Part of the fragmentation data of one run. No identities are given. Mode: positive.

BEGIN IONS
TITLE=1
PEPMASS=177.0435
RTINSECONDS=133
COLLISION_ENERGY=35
53.9515 83
61.3543 81
69.6548 77
75.5634 83
78.3851 100
130.1466 82
145.3006 87
154.2975 83
END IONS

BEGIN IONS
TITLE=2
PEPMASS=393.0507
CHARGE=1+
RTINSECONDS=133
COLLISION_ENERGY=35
57.0703 7
209.1292 4
275.1765 3
292.2028 4
293.1871 4
302.1876 9
376.2610 100
END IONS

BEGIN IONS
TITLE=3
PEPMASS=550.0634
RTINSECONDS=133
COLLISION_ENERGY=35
71.0374 21
88.0641 66
105.0906 12
177.0441 100
179.0414 47
230.0485 11
272.1663 9
283.0509 83
285.0481 71
336.0544 40
338.0512 28
391.0548 12
444.0580 11
END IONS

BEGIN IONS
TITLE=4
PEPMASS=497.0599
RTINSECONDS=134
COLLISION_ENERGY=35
71.0374 21
88.0641 99
90.0611 12
100.0769 7
105.0905 16
177.0443 100
179.0415 55
283.0506 12
285.0484 14
362.0598 9
END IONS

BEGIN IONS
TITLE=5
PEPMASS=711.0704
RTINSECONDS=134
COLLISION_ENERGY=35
71.0375 18
73.0346 3
88.0641 35
90.0612 7
105.0907 3
177.0443 76
179.0414 52
181.0383 5
194.0709 4
230.0478 10
232.0447 9
283.0512 70
285.0483 100
287.0453 26
336.0546 20
338.0517 39
340.0488 14
391.0555 4
END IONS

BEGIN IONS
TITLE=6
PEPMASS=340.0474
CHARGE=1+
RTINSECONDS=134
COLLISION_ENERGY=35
71.0373 65
82.8873 33
88.0640 95
90.0610 54
94.9269 36
96.0812 91
114.0918 100
155.0278 37
166.0732 38
225.9729 32
227.1765 40
322.2500 77
END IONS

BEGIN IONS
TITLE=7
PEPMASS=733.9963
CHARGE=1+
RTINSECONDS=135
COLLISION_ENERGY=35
55.9900 3
91.9669 61
93.9640 19
108.9935 100
109.9774 5
110.9906 32
126.0201 10
128.0174 5
197.9736 34
199.9707 43
201.9679 9
250.9770 11
252.9742 19
254.9716 8
303.9805 31
305.9777 91
307.9748 57
309.9716 6
356.9841 18
358.9812 62
360.9782 56
362.9753 15
END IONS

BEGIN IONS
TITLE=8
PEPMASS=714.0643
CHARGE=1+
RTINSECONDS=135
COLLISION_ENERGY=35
71.0375 20
88.0641 44
90.0612 16
177.0442 64
179.0413 75
181.0383 23
232.0448 10
283.0513 34
284.0477 8
285.0482 100
286.0441 19
287.0453 69
288.0414 9
289.0424 17
336.0547 10
338.0517 51
339.0493 24
340.0488 44
341.0461 10
342.0458 16
391.0556 9
393.0528 12
END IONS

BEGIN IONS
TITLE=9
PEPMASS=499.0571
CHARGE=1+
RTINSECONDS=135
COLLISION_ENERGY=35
64.0506 5
71.0375 32
73.0344 12
78.9049 6
88.0641 100
90.0612 28
105.0906 10
107.0876 6
124.0404 6
126.0379 8
177.0443 80
179.0414 94
181.0383 10
285.0480 18
287.0440 6
366.2472 6
END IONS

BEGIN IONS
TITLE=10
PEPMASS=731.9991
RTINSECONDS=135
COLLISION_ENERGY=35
55.9900 3
91.9669 79
93.9640 13
108.9935 100
109.9776 7
110.9907 18
126.0201 7
197.9736 46
199.9707 32
250.9773 13
252.9742 15
254.9706 3
303.9804 48
305.9776 70
307.9748 19
356.9841 27
358.9810 58
360.9781 25
END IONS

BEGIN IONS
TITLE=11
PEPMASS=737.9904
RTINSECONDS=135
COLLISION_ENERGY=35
91.9668 66
93.9640 39
108.9935 100
110.9906 66
112.9884 8
126.0198 13
128.0171 10
197.9737 20
199.9707 60
201.9680 37
252.9741 18
254.9710 21
283.0510 7
285.0484 9
305.9775 46
307.9749 89
309.9720 47
358.9803 23
360.9781 61
362.9754 52
364.9724 14
549.4905 22
END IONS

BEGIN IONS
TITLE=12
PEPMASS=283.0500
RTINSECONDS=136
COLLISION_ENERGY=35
72.2614 94
92.5402 91
134.1841 100
142.8442 98
148.3604 95
247.9509 96
END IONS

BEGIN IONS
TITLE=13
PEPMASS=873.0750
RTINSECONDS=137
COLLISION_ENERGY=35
71.0374 16
88.0640 22
177.0444 56
179.0412 48
283.0512 41
285.0483 72
287.0451 41
336.0550 36
338.0516 100
339.0508 23
340.0488 60
342.0461 18
391.0551 44
392.0540 28
393.0526 41
444.0596 33
445.0571 34
446.0559 45
448.0523 18
471.5590 17
472.5575 34
499.0587 17
END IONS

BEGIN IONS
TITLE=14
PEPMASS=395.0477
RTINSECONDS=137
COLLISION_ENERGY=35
57.0701 11
73.9949 6
90.0611 9
100.0656 7
102.9265 9
112.8958 11
155.8220 7
162.0249 8
259.2884 7
290.9596 9
303.1912 9
353.6966 10
377.2643 100
378.2672 71
END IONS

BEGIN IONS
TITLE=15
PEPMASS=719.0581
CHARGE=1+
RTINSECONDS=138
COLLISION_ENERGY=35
71.0375 10
73.0346 10
88.0641 35
90.0612 30
107.0880 4
177.0442 20
179.0413 76
181.0383 56
183.0355 11
196.0678 5
232.0447 7
234.0419 12
236.0389 5
285.0483 43
287.0453 100
289.0424 78
291.0393 21
338.0516 6
340.0489 28
342.0459 35
344.0427 16
395.0496 4
END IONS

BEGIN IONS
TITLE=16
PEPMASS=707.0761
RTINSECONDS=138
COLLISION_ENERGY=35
71.0375 10
88.0641 24
177.0443 72
194.0709 4
230.0479 9
283.0512 100
336.0547 37
389.0582 5
END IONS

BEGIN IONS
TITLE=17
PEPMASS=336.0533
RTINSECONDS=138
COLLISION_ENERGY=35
50.9904 31
57.0702 43
59.0495 69
71.0860 41
77.0227 30
88.0639 100
95.8658 35
116.0753 36
305.9009 32
325.7373 31
END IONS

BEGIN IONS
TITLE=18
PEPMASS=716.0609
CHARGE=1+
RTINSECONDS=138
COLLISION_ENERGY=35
71.0375 20
73.0346 10
88.0641 43
90.0612 23
177.0442 51
179.0413 84
180.0385 9
181.0384 41
232.0447 8
283.0509 22
285.0483 90
286.0446 19
287.0453 100
288.0416 19
289.0422 31
338.0515 27
339.0495 11
340.0488 54
341.0463 14
342.0458 27
395.0491 8
575.5069 8
END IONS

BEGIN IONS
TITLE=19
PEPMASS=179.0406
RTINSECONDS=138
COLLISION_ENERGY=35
50.2538 41
52.2819 35
57.1404 40
60.7707 38
62.6375 37
66.0402 45
69.4226 42
97.8413 40
117.5455 42
133.7912 35
140.4769 48
149.9097 36
173.5351 100
END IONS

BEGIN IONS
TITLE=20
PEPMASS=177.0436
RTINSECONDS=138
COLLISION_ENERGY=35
57.7700 24
59.4096 25
75.5078 23
76.8372 21
83.7926 25
91.1273 27
116.1048 27
116.7254 24
133.0260 29
137.3519 25
173.5342 100
END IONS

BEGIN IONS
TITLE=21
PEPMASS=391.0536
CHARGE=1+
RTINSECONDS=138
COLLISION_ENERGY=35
71.0374 61
88.0639 100
90.0606 36
149.0240 78
177.0444 35
END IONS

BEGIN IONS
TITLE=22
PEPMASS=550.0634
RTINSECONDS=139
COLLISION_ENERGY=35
55.0830 8
71.0373 25
88.0641 100
105.0905 9
126.9245 8
177.0442 99
179.0413 37
194.0708 12
224.0878 10
258.2605 8
283.0511 97
285.0483 82
319.6896 9
333.7450 8
336.0540 45
336.0866 8
338.0517 47
389.0575 12
438.7465 10
534.3353 10
END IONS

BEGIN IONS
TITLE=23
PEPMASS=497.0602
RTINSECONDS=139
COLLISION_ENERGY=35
53.0492 8
66.8959 6
71.0375 39
73.0342 6
88.0641 100
90.0610 22
105.0906 19
120.0398 6
131.8444 6
131.9387 6
177.0442 92
179.0411 50
283.0504 8
285.0482 11
288.1465 7
355.9611 7
END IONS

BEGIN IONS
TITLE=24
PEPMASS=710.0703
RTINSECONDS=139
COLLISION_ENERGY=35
71.0375 19
73.0346 4
88.0641 45
90.0610 6
105.0906 5
177.0442 100
178.0411 8
179.0413 48
230.0479 11
232.0448 7
283.0510 99
284.0473 16
285.0482 90
286.0438 9
287.0452 15
336.0544 34
337.0519 16
338.0516 52
339.0478 7
340.0493 11
389.0583 8
391.0555 9
END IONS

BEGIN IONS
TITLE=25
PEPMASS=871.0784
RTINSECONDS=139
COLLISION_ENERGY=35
71.0373 20
88.0638 22
177.0442 95
179.0413 50
283.0511 76
285.0479 89
287.0451 30
336.0549 72
337.0534 23
338.0514 100
340.0493 41
389.0577 22
390.0566 17
391.0556 60
392.0536 27
393.0521 26
444.0586 44
445.0561 35
446.0557 18
470.5605 21
497.0622 20
499.0599 20
END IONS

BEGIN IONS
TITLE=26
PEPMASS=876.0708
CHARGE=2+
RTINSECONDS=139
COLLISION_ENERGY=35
177.0443 29
179.0413 54
181.0380 24
285.0480 47
287.0451 53
312.5483 21
338.0515 63
339.0498 22
340.0485 100
341.0471 24
342.0461 41
365.5514 23
366.5511 25
393.0518 37
395.0496 25
446.0562 32
448.0529 33
472.5568 30
473.5563 51
474.5552 37
500.0574 24
501.0561 23
END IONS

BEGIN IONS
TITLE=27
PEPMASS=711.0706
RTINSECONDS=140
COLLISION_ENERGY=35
71.0375 17
73.0346 3
88.0641 33
90.0612 7
105.0907 3
177.0444 79
179.0414 52
181.0384 6
194.0709 5
230.0477 9
232.0447 10
283.0513 72
285.0484 100
287.0453 25
336.0547 21
338.0517 41
340.0488 14
391.0553 4
END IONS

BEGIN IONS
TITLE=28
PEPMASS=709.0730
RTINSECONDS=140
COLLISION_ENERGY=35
71.0375 14
88.0641 32
105.0907 3
177.0444 78
179.0414 24
194.0710 4
230.0477 11
232.0448 5
283.0513 100
285.0483 63
336.0547 34
338.0517 27
389.0590 3
391.0553 4
END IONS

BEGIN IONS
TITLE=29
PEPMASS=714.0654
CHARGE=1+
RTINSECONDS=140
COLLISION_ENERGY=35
71.0375 20
88.0641 41
90.0611 14
177.0442 60
179.0413 69
180.0382 8
181.0382 20
232.0447 10
283.0512 35
284.0467 8
285.0482 100
286.0442 19
287.0453 66
288.0413 10
289.0423 16
336.0548 11
338.0516 44
339.0495 19
340.0487 48
341.0457 10
342.0459 14
393.0524 10
END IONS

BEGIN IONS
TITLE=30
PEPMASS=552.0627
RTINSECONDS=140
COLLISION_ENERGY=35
71.0374 24
73.0344 11
88.0641 69
90.0611 19
177.0441 79
179.0413 67
181.0380 9
230.0478 8
232.0444 12
234.0413 6
283.0509 60
285.0481 100
287.0451 43
289.0426 7
336.0547 20
338.0521 44
340.0485 30
342.0453 5
391.0546 8
393.0519 11
444.0583 5
446.0551 7
END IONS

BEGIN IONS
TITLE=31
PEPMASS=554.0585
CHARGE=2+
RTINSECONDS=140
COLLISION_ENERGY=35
52.0872 12
71.0375 19
88.0641 47
90.0610 17
177.0442 52
179.0413 89
181.0382 29
196.0684 9
232.0448 8
234.0416 8
283.0509 22
285.0483 100
287.0453 87
289.0421 22
336.0547 8
338.0518 38
340.0488 63
342.0455 18
393.0521 11
395.0493 9
444.0590 8
448.0525 12
END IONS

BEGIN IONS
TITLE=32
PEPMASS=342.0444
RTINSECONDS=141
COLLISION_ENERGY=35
88.0640 100
90.0608 83
120.0100 84
277.1571 85
END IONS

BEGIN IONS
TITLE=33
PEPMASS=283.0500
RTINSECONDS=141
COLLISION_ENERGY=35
50.4444 90
55.2825 86
61.3327 80
74.5127 81
79.1100 83
80.8184 83
84.3722 94
102.2058 94
114.9866 88
130.4401 89
139.6728 84
154.8589 87
162.3631 86
231.4341 100
244.7192 90
END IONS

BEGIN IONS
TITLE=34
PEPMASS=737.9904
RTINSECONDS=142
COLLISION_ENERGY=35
91.9669 73
93.9640 46
108.9935 100
110.9907 69
112.9883 8
126.0198 10
177.0441 10
197.9736 26
199.9707 59
201.9679 31
203.9649 8
252.9739 17
254.9708 15
305.9775 46
307.9746 86
309.9718 44
338.0501 18
358.9810 27
360.9781 71
362.9755 56
364.9720 16
549.4882 19
END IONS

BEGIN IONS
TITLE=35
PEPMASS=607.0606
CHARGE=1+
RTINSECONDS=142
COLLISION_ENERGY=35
69.0265 7
71.0374 16
73.0344 8
88.0641 34
90.0610 13
177.0441 54
179.0413 80
181.0382 24
232.0459 7
283.0515 30
285.0484 100
287.0452 74
289.0423 11
328.0298 6
336.0547 10
338.0515 34
340.0490 39
342.0463 14
393.0529 15
448.0526 7
510.3840 6
561.9193 6
END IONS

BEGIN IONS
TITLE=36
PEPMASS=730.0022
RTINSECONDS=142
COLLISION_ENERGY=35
55.9900 4
91.9669 61
93.9638 7
108.9935 100
109.9772 5
110.9903 6
126.0200 12
197.9737 53
199.9708 15
250.9770 19
252.9742 8
303.9804 70
305.9776 46
356.9841 47
358.9810 40
END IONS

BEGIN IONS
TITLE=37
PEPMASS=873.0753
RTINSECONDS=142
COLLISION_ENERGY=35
71.0375 25
88.0641 27
177.0443 77
179.0413 58
283.0515 40
285.0482 69
287.0451 38
336.0549 43
338.0515 100
339.0490 18
340.0484 74
342.0469 20
391.0550 64
392.0529 32
393.0515 54
444.0587 40
445.0569 21
446.0556 37
471.5594 40
472.5576 34
473.5558 27
499.0594 27
END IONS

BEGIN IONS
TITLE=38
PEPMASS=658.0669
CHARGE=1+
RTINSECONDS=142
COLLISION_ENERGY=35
71.0375 10
81.9916 7
88.0641 49
90.0612 15
105.0904 10
137.8853 6
177.0441 63
179.0412 45
225.7529 6
230.0477 9
248.8595 7
253.8249 7
283.0511 69
285.0482 100
287.0454 37
289.0623 6
336.0546 8
338.0510 35
340.0487 14
495.0050 7
538.1982 7
654.8019 8
END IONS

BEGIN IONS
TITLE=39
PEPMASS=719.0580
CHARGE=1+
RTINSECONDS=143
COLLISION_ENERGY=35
71.0375 12
73.0346 10
88.0641 34
90.0612 31
107.0877 4
177.0443 22
179.0413 75
181.0384 59
183.0354 12
232.0446 8
234.0418 12
236.0387 6
283.0507 4
285.0483 41
287.0453 100
289.0423 78
291.0393 20
338.0523 7
340.0488 30
342.0459 36
344.0430 16
395.0496 6
END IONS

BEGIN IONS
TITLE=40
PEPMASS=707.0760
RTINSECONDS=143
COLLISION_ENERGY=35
71.0375 9
88.0641 24
177.0443 67
194.0710 4
230.0477 9
283.0511 100
336.0547 37
389.0580 5
END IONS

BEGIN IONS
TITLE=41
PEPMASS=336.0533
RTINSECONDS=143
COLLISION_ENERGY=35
57.0702 83
58.0290 34
59.0494 77
65.0213 35
71.0374 58
85.1014 54
88.0640 85
90.8963 33
103.0757 100
112.8964 65
148.8485 32
177.0443 37
248.0486 33
END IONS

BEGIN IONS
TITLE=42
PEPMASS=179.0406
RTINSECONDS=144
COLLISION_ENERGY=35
52.8445 78
53.6890 93
60.7466 80
64.2215 77
64.4658 78
67.1633 94
97.5886 91
97.7473 86
103.2217 100
104.2544 98
135.3562 83
158.9859 100
END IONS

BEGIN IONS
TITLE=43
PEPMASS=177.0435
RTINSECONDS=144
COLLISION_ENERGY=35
51.0000 100
101.0246 85
120.9634 97
172.1201 90
END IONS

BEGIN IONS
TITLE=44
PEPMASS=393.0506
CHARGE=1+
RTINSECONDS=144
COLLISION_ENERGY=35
57.0703 6
209.1295 3
293.1871 3
302.1872 7
376.2610 100
END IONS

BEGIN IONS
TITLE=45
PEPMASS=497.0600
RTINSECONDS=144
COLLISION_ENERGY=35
57.9948 5
71.0375 31
88.0641 78
90.0610 9
105.0904 7
111.9219 5
124.0407 6
177.0443 100
179.0414 46
244.3003 6
283.0510 13
285.0483 8
END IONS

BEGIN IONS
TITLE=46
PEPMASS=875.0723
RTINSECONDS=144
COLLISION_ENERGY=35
71.0373 26
88.0640 29
177.0443 68
179.0413 81
181.0382 27
283.0515 42
285.0482 82
287.0456 59
336.0536 28
338.0517 81
339.0508 28
340.0485 100
342.0460 49
391.0552 42
392.0523 30
393.0517 85
395.0487 33
444.0584 25
446.0554 40
448.0530 31
472.5570 24
473.5548 27
END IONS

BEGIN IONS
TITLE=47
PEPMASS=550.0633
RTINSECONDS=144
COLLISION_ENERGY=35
71.0373 28
71.0520 6
88.0641 81
153.0001 9
177.0441 96
179.0412 40
230.0479 12
243.0976 8
283.0509 100
285.0482 75
336.0548 47
338.0518 47
391.0560 11
486.0007 8
END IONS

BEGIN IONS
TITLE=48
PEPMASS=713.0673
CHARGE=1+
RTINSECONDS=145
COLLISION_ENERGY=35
177.0445 87
179.0416 100
181.0385 23
283.0513 9
285.0484 22
287.0454 14
336.0548 8
338.0519 29
340.0490 24
342.0460 5
END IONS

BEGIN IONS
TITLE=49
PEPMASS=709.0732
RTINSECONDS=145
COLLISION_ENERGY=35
71.0375 15
88.0641 32
90.0612 3
105.0908 4
177.0443 86
179.0413 25
194.0708 5
230.0477 13
232.0448 5
283.0513 100
285.0482 61
336.0546 33
338.0517 28
389.0582 3
391.0553 3
END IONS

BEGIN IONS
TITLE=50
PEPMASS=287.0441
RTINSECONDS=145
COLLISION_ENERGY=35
52.7342 28
55.5287 30
65.0431 26
83.8221 34
123.3930 30
141.2793 30
145.6025 27
173.5486 100
207.5602 29
264.2064 29
END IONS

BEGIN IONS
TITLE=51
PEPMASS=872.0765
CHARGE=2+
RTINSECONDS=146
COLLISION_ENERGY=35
177.0442 59
179.0413 35
283.0511 39
285.0479 66
287.0454 25
311.5501 28
336.0544 46
338.0516 100
339.0499 31
340.0486 52
364.5539 29
365.5519 27
366.5503 20
391.0551 40
393.0525 21
444.0588 41
445.0567 25
446.0555 33
470.5596 22
471.5586 40
472.5567 34
499.0595 23
END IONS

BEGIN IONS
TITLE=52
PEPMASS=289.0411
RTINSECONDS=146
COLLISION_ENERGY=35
51.1905 81
52.7872 92
63.6358 82
89.3204 86
115.3453 90
115.4666 97
285.0858 100
END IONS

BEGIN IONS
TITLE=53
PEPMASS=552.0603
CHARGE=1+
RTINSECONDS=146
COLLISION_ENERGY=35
177.0443 100
179.0413 88
181.0385 12
283.0508 14
285.0482 28
287.0454 12
336.0549 25
338.0517 50
338.0726 5
340.0489 30
342.0464 5
456.4876 3
END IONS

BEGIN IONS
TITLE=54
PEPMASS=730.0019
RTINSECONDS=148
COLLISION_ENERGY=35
55.9900 7
91.9669 63
93.9640 4
108.9935 100
109.9773 4
110.9905 8
126.0199 7
197.9735 52
199.9707 16
215.0000 4
250.9771 18
252.9744 9
303.9806 73
305.9773 46
356.9842 50
358.9811 48
END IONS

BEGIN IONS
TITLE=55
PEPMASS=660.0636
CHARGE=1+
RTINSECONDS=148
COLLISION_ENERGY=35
66.0973 6
71.0374 14
88.0641 59
90.0610 17
114.9180 7
150.9007 6
177.0445 51
179.0414 60
181.0384 13
201.9668 7
232.0452 12
245.8160 6
283.0511 32
285.0483 100
287.0457 83
338.0504 30
340.0490 16
391.3967 6
429.2788 8
END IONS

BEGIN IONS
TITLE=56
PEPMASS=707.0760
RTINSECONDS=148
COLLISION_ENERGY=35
71.0375 9
88.0641 25
105.0908 4
177.0442 59
194.0709 3
230.0477 12
283.0511 100
336.0546 34
389.0580 5
END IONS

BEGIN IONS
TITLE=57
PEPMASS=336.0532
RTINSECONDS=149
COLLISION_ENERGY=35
57.0702 67
59.0494 90
67.9408 31
71.0374 44
71.0860 37
85.1017 46
88.0639 100
100.1108 27
103.0758 57
112.8962 34
120.1626 32
177.0444 30
267.0926 28
END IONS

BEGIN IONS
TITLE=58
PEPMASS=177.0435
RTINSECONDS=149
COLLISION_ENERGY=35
54.0748 34
101.1215 38
136.0622 100
153.1448 39
END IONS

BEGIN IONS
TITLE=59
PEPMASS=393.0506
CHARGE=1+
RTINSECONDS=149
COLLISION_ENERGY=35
57.0703 3
302.1879 3
376.2612 100
END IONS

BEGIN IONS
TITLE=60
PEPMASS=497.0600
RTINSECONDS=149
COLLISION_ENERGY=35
71.0375 33
76.8832 5
88.0641 88
90.0610 12
105.0906 9
124.0412 6
128.8264 6
134.9657 5
144.9928 5
177.0443 100
179.0410 47
283.0511 13
285.0488 15
316.2221 6
394.3981 6
END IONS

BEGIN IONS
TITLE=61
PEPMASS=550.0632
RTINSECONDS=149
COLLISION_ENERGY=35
54.9616 7
71.0374 22
74.8956 7
88.0641 73
90.0610 11
97.9566 6
105.0906 9
143.0742 9
177.0443 100
179.0412 32
232.0455 7
239.0470 7
275.0519 7
283.0510 85
285.0481 79
287.0462 10
336.0545 35
338.0517 29
391.0546 13
410.0953 7
442.0618 9
444.0591 10
END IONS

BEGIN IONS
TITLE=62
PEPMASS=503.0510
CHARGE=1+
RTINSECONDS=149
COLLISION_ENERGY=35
71.0374 31
73.0346 15
88.0641 74
90.0610 51
143.9223 14
177.0446 22
179.0414 100
181.0380 54
351.9337 14
467.4270 15
493.5116 15
END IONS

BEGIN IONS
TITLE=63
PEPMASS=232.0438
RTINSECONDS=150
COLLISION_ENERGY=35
56.9718 61
86.0969 100
100.1336 59
103.0727 49
149.9777 65
149.9911 87
149.9980 80
150.0047 65
150.0116 58
170.8422 59
205.7784 55
END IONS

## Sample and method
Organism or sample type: Vibrio cholerae
MS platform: Thermo Fusion Orbitrap
Study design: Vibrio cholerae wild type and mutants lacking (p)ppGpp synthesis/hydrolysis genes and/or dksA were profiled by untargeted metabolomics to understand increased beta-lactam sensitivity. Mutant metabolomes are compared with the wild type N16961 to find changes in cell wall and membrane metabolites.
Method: hilic pos
Material: bacterial cells
Strain: N16961 background
This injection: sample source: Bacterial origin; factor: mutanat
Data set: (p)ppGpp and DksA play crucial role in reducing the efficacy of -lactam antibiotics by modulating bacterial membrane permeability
